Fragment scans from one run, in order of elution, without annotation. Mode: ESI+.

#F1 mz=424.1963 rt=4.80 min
120.0442 13
137.0053 16
178.0424 9
190.0318 60
201.0906 27
272.1765 26
273.1473 5
288.1950 11
297.1476 8
305.1564 8
360.1590 26
374.1751 5
388.1900 6
389.1980 7
390.2060 7
395.1255 4
396.1705 4
424.1914 100

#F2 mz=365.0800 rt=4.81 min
97.0647 13
250.0049 2
251.0133 8
319.0758 8
347.0710 53
365.0815 100

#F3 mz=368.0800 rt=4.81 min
97.0647 11
98.0680 5
253.0092 4
254.0138 6
322.0760 9
350.0713 57
368.0818 100

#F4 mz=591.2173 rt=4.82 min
88.0393 6
134.0269 38
136.0425 9
165.0908 8
178.0318 13
190.0317 7
195.0473 8
206.0268 100
208.0424 6
263.1636 13
279.1408 5
283.1357 10
321.1513 7
354.1492 5
384.1832 5
386.1989 5
440.1879 11
458.1986 45

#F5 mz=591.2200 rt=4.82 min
88.0392 7
134.0268 49
136.0424 17
165.0908 6
178.0318 13
195.0471 11
206.0267 100
208.0423 9
263.1636 10
283.1356 16
295.1354 5
297.1511 6
354.1491 9
384.1833 10
385.1912 10
386.1989 12
440.1881 6
458.1987 50

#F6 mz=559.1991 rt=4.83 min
112.0213 7
136.0424 3
158.0270 4
173.0708 93
178.0415 6
231.0575 4
273.1481 4
277.0635 93
297.1476 8
359.1500 3
360.1588 16
374.1750 3
388.1909 6
389.1979 8
395.1272 4
396.1737 3
424.1666 100
559.1923 21

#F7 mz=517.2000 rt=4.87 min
115.0541 5
129.0697 4
131.0856 5
143.0856 4
172.0426 4
175.0751 14
250.0057 8
267.0079 4
289.0292 6
323.0347 4
345.0927 8
367.1206 20
392.1267 4
403.0967 46
463.2138 34
473.1750 4
499.1905 100
517.2000 8

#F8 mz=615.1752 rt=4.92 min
173.0591 2
222.0217 5
263.0424 3
277.0288 27
280.0037 2
289.0580 5
303.0406 5
309.0006 6
311.0170 3
321.0269 9
349.0253 53
367.0358 100
615.1789 3

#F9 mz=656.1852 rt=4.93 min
129.1020 4
181.1007 7
236.9998 5
367.0375 6
368.1463 15
451.1618 24
469.1727 34
485.1495 14
509.1482 6
511.1647 9
519.2148 6
523.1703 8
539.1623 8
551.1848 17
552.1889 5
555.1372 25
612.1976 20
656.1854 100

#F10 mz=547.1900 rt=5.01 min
250.9932 3
252.0025 10
265.0101 30
278.0172 2
307.0562 2
321.0731 2
349.1044 17
350.1121 4
367.1189 2
404.0857 2
465.2296 7
467.2273 7
503.2038 100

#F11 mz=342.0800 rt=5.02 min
158.0634 4
159.0668 3
160.0426 41
161.0461 27
162.0377 36
163.0414 22
181.0509 5
183.0466 4
186.0581 43
187.0613 51
188.0529 40
189.0567 40
190.0318 25
191.0350 50
192.0266 25
193.0306 41
225.0027 4
342.0822 100

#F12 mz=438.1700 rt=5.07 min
99.0262 2
120.0441 3
129.0696 3
137.0053 5
141.0695 8
155.0854 3
178.0318 27
179.0354 2
180.0268 5
183.1165 7
190.0318 27
191.0396 34
192.0473 3
318.0943 5
374.1568 19
384.1414 2
402.1517 71
420.1620 100

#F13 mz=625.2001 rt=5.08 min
94.0650 3
128.0529 2
168.0087 2
190.0319 4
235.0837 2
243.0559 3
243.0988 2
246.0013 37
257.1147 2
269.0711 6
301.1402 15
303.0593 6
325.0666 3
347.0490 79
373.1617 3
402.1887 3
405.1353 4
625.2003 100

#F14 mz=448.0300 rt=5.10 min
137.0053 2
150.0370 2
178.0319 100
181.1007 2
191.0367 32
208.0425 8
209.0457 6
227.0135 23
252.9925 7
253.9766 12
271.0030 19
311.9636 2
416.0803 3

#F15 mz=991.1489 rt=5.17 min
309.0154 2
311.9612 5
313.9774 10
324.9938 11
343.0046 33
420.0195 6
431.0910 2
438.0303 22
452.0018 5
502.0940 2
520.1105 3
522.1242 29
545.1956 3
561.1716 28
604.1638 3
605.1614 100
606.1635 4
607.1613 2

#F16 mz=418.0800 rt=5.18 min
102.0368 9
120.0443 19
121.0479 10
137.0055 31
138.0087 14
139.0012 22
140.0046 12
178.0320 14
179.0349 10
180.0275 8
181.0314 6
208.0425 100
209.0456 100
210.0369 80
211.0411 71
250.0051 5
252.0022 10
418.0774 60

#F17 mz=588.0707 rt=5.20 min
114.9669 5
137.0054 7
163.0211 8
190.0318 12
208.0424 14
234.0039 100
261.9986 14
263.0809 5
265.0966 4
266.1043 6
281.0916 15
282.0576 25
294.0990 5
309.0683 25
310.0522 3
327.0792 22
381.0357 9
588.0707 9

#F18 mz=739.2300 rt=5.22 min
143.0858 3
178.0319 3
190.0309 2
216.0288 27
230.0249 19
234.0382 13
248.0536 11
255.0237 10
256.0206 100
270.0352 4
377.0596 31
423.0617 22
445.0486 14
463.0545 30
477.0695 3
495.0829 11
707.2010 24
739.2230 16

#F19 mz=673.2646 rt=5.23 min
263.0414 3
289.0572 3
303.0359 4
321.0266 9
349.0251 58
367.0357 100
511.1843 3
527.1610 2
628.2081 55

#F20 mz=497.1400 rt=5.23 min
143.0858 3
155.0858 3
159.0805 5
173.0952 3
190.0320 6
236.9978 69
249.1845 6
250.1879 6
326.0367 3
353.0231 5
363.0453 9
367.0767 5
378.0670 4
415.1700 2
419.1144 5
426.2104 2
479.1285 19
497.1387 100

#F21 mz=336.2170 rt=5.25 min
151.0968 2
161.0957 11
205.0731 6
206.0808 2
224.1101 2
234.0764 2
234.1126 22
266.0842 9
290.1564 12
292.1722 73
303.1819 12
304.1911 18
308.2277 12
318.1513 7
318.2080 2
321.1387 7
322.1648 3
336.2167 100

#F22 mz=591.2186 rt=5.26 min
117.0479 4
119.0491 3
121.0282 10
128.0528 4
134.0269 11
144.0477 4
146.0269 66
146.0594 6
172.0425 11
174.0548 13
176.0704 23
189.0690 100
190.0532 2
206.0272 3
208.0424 30
309.0894 33

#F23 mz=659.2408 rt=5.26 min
146.0269 5
172.0424 5
190.0315 5
215.0318 4
216.0282 54
289.0087 9
290.0109 4
291.0067 5
325.0666 4
335.9870 8
349.0249 20
367.0353 31
368.0385 5
377.0618 4
413.9968 11
415.0003 12
422.0653 4
423.0633 100

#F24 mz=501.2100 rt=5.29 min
216.0446 1
236.9980 2
248.9977 2
250.0054 7
255.0677 3
263.0131 13
276.0207 3
305.0592 1
311.1299 2
313.1463 1
319.0763 1
347.1072 13
359.0337 2
367.1201 5
402.0888 4
423.2198 1
465.2295 17
501.2061 100

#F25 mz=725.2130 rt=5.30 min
143.0853 4
216.0283 16
230.0247 9
234.0387 8
255.0233 9
256.0207 100
377.0576 23
399.0395 6
417.0486 4
423.0627 14
445.0464 2
461.0388 8
463.0561 56
481.0645 2
707.2011 25
725.2136 21

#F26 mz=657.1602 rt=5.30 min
100.0218 5
190.0313 11
276.9318 15
279.1830 7
281.1964 4
289.0084 100
293.0032 6
294.9409 32
300.0020 6
301.0087 5
307.0191 16
320.9988 13
333.9887 87
348.3310 4
375.0720 6
378.9900 5
556.1122 11
657.1623 6

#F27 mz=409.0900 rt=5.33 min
131.0853 6
141.0696 4
159.0803 2
248.9976 4
250.0055 5
263.0132 13
276.0211 3
341.0837 4
350.0369 10
361.0290 4
362.0369 19
375.0447 2
376.0526 8
391.0759 100
409.0865 10

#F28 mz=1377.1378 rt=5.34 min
100.1273 4
311.9626 8
313.9789 17
324.9944 10
343.0050 61
376.6624 4
438.0304 40
522.1252 59
536.0390 5
561.1708 53
562.1704 6
603.1620 5
605.1605 100
606.1643 8

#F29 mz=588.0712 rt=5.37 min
114.9669 5
137.0054 8
163.0212 4
190.0318 18
208.0424 10
230.0268 5
234.0039 100
235.0119 10
261.9986 90
265.0967 6
281.0921 5
282.0576 10
293.0916 5
309.0685 7
327.0795 5
381.0358 60
382.0436 29
588.0709 65

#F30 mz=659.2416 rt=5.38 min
143.0852 11
215.0316 4
216.0285 55
367.0316 4
422.0675 5
423.0637 100

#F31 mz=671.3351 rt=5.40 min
190.0321 9
201.0909 4
208.0427 3
264.1597 6
272.1776 3
276.1410 6
310.1459 7
312.1632 5
322.1461 10
336.1631 5
424.1933 38
498.2315 5
540.3145 9
553.2471 3
568.3082 100
570.3235 27
596.3029 88
671.3359 63

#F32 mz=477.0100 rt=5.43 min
165.0905 5
179.0851 6
181.1008 14
253.0102 24
261.1835 6
263.0130 5
263.1999 9
265.0100 58
285.9637 13
311.9622 6
389.0089 8
412.9895 19
430.9993 100
440.9830 14
443.9709 7
458.9941 90
459.1936 12
477.0057 32

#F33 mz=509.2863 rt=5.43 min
128.0617 6
129.0691 5
131.0853 5
143.0854 100
165.0907 6
167.0855 7
181.1008 11
183.0473 51
197.0631 5
209.1324 24
223.1120 6
227.1429 18
255.1588 17
267.1406 17
279.1408 9
373.2121 13
463.2832 5
491.2739 8

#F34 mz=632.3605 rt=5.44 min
102.0549 4
134.0269 5
193.0314 5
211.0423 4
221.1527 2
249.1845 10
283.0629 12
304.9693 48
338.1777 8
351.0223 5
352.0246 4
353.1418 4
369.0325 8
370.0358 6
384.1834 44
390.0454 5
424.0067 100
425.0141 30

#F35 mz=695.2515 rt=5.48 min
108.0442 21
121.0282 16
124.0214 5
137.0053 8
142.0319 5
165.0545 6
173.0708 5
179.0700 7
190.0318 6
207.0588 5
220.0425 14
222.0581 7
243.0583 15
261.0687 9
293.0406 28
295.0562 20
543.1974 100
663.2183 12

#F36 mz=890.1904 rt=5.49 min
259.9695 6
276.9711 3
277.9803 7
394.0178 2
408.0346 6
419.9679 6
446.9792 6
467.0048 21
478.1129 100
683.1569 21
684.1415 7

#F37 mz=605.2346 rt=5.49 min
102.0549 5
117.0478 7
119.0487 3
121.0282 7
126.0371 5
146.0598 6
148.0424 43
158.0633 5
160.0425 69
174.0548 14
176.0704 31
186.0583 12
203.0845 100
204.0682 3
206.0268 6
208.0428 3
281.1940 2
323.1058 28

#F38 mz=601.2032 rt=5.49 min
143.0855 3
176.0166 8
178.0317 6
190.0320 26
211.0423 14
222.0009 3
222.0220 81
237.0574 9
259.0529 15
287.0477 47
297.0781 25
319.0742 100
367.1575 8
379.0571 9
487.1906 4
541.1793 8
583.2839 8
601.2045 9

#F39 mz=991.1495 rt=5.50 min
94.0650 4
286.0005 3
309.0159 4
311.9612 11
313.9776 16
324.9937 14
343.0046 43
420.0192 9
438.0301 37
452.0027 9
502.0983 4
520.1080 3
522.1240 33
545.1937 3
561.1713 29
604.1654 4
605.1612 100
606.1647 5

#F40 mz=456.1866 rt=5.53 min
81.0574 3
88.0215 33
102.0548 3
114.0371 45
146.0632 13
148.0425 8
150.0582 7
160.0425 10
173.0501 2
174.0581 100
211.9959 4
237.0578 20
240.0270 10
269.0296 9
289.1249 2
307.1354 15
339.1080 4
456.1865 17

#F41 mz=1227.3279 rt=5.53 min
310.7122 2
311.9615 4
313.9768 11
324.9939 9
343.0043 41
420.0200 3
431.0945 3
438.0299 19
452.0079 3
522.1245 33
545.1927 2
561.1713 31
603.1597 4
604.1619 3
605.1616 100
606.1594 9
991.1428 4

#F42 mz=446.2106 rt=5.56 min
178.0319 100
179.0352 60
180.0268 15
181.0308 9
268.1905 6
269.1937 10
446.2107 5

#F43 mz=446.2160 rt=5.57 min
178.0319 100
179.0352 62
180.0269 6
181.0309 4
268.1903 6
269.1936 10
446.2125 4

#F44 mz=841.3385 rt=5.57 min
299.9779 2
309.0186 3
311.9628 4
313.9780 10
324.9943 9
343.0048 40
404.9537 2
420.0225 3
433.9953 2
438.0300 27
452.0084 2
522.1230 32
561.1722 36
605.1611 100

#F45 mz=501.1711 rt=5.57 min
161.0708 31
173.0711 5
177.0910 2
190.0319 100
207.0585 53
221.1535 10
261.1846 9
264.9916 8
291.0267 3
295.1723 5
347.0891 3
440.1044 3
463.2145 4
465.2118 4
483.1595 11

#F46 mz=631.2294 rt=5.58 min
137.0061 11
152.0164 10
178.0322 26
190.0319 64
191.0399 12
206.0256 11
208.0423 9
222.0580 10
274.0225 24
377.0429 13
393.0588 40
394.0660 28
424.1925 26
478.3276 8
494.1808 9
559.1724 9
613.2180 100
631.2261 13

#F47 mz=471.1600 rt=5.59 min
95.0855 2
131.0871 2
143.0859 3
161.0967 2
163.1122 3
165.0192 1
165.0908 47
190.0320 2
192.0270 1
250.0048 2
258.0931 2
263.0135 10
307.0756 33
319.0743 3
349.9743 2
383.2584 1
439.1762 2
471.1594 100

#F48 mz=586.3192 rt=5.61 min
193.0727 14
220.0970 13
221.1043 24
234.1113 23
235.1197 7
237.0577 33
248.1634 6
274.1555 12
276.1588 9
280.1901 21
286.1791 7
287.1875 12
290.1743 34
292.1902 35
295.1359 7
304.1899 37
305.1978 100
586.3189 52

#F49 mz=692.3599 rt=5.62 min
121.0281 10
138.0547 18
175.1117 4
177.1273 8
203.1068 10
273.1844 89
283.1688 86
290.2108 100
339.2321 28
354.2082 20
391.0759 4
392.0797 13
412.0070 17
424.1926 19
438.0231 23
494.0821 7
612.2042 9
648.1841 56

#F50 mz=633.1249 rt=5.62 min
137.0054 15
178.0319 7
190.0319 100
191.0396 37
205.0428 33
208.0425 32
217.0429 24
243.0583 10
259.0116 7
350.0679 9
351.0722 11
367.0566 10
379.0565 7
394.0675 65
395.0541 11
397.1659 4
583.0927 5
601.1027 16

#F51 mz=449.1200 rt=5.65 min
128.0618 6
143.0855 13
167.0854 45
181.1013 5
236.9980 19
240.0445 5
250.0047 6
251.0135 9
263.0135 13
274.0058 11
275.0132 28
276.0208 5
288.0214 5
289.0291 14
302.0370 4
401.0615 4
417.0913 100
431.2060 6

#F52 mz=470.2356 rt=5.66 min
120.0442 4
137.0054 5
143.0847 3
161.0957 3
171.9221 2
190.0318 36
201.0910 4
215.1067 3
220.1691 38
241.9650 2
257.1534 2
272.8837 2
286.1917 13
387.8456 2
396.1595 2
404.2196 3
410.2141 2
438.2090 100

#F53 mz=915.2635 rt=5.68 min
271.9694 8
289.9797 3
303.9957 3
305.9748 2
325.2729 11
355.9311 3
381.9458 12
382.9522 3
383.9622 100
397.9413 4
415.9513 8
590.9971 10
690.2181 2

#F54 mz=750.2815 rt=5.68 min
95.0749 4
171.1552 3
271.9721 4
317.9579 45
317.9913 6
337.6831 3
365.9875 4
406.0195 8
408.0359 30
477.1055 14
478.1121 100
479.1227 5
480.1285 8
491.8999 4
497.1308 4
554.1360 59
750.2775 6

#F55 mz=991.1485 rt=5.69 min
309.0167 3
311.9611 6
313.9780 12
324.9933 13
327.0278 4
342.0084 3
343.0046 42
420.0215 5
438.0308 33
452.0005 6
502.0988 3
522.1241 38
545.1935 3
561.1711 35
604.1653 5
605.1610 100
606.1660 6
991.1450 3

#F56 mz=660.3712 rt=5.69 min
120.0443 5
137.0054 5
190.0319 25
201.0907 10
272.1766 13
288.1951 5
305.1562 4
390.2052 3
424.1935 100

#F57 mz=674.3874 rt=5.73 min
133.8226 5
143.0847 6
190.0312 39
201.0903 9
390.2043 6
424.1941 100
438.1679 5
438.2111 72
452.8335 5

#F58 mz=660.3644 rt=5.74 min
190.0321 18
199.1861 3
201.0913 10
271.7240 3
272.1762 6
305.1556 3
349.0229 6
362.2104 3
367.0357 16
424.1931 100

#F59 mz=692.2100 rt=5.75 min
304.6898 3
412.0070 22
425.0080 3
438.0228 6
486.1058 3
542.1324 21
578.1055 48
638.2252 37
648.1829 19
652.9584 3
674.1992 100
692.2035 16

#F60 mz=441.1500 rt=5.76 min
85.1017 2
96.0443 14
104.9206 2
107.0852 2
121.1012 3
166.0864 3
178.0316 25
178.9485 3
214.8599 2
216.0274 3
230.0261 26
264.2316 100
264.2578 4
370.0190 2
381.2420 9
441.1451 26

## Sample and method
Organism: Pseudomonas
Acquired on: Q Exactive
Fraction: 16
Dataset: Fractions Pseudomonas
Tags: Bioactivity guided fractionation
MassIVE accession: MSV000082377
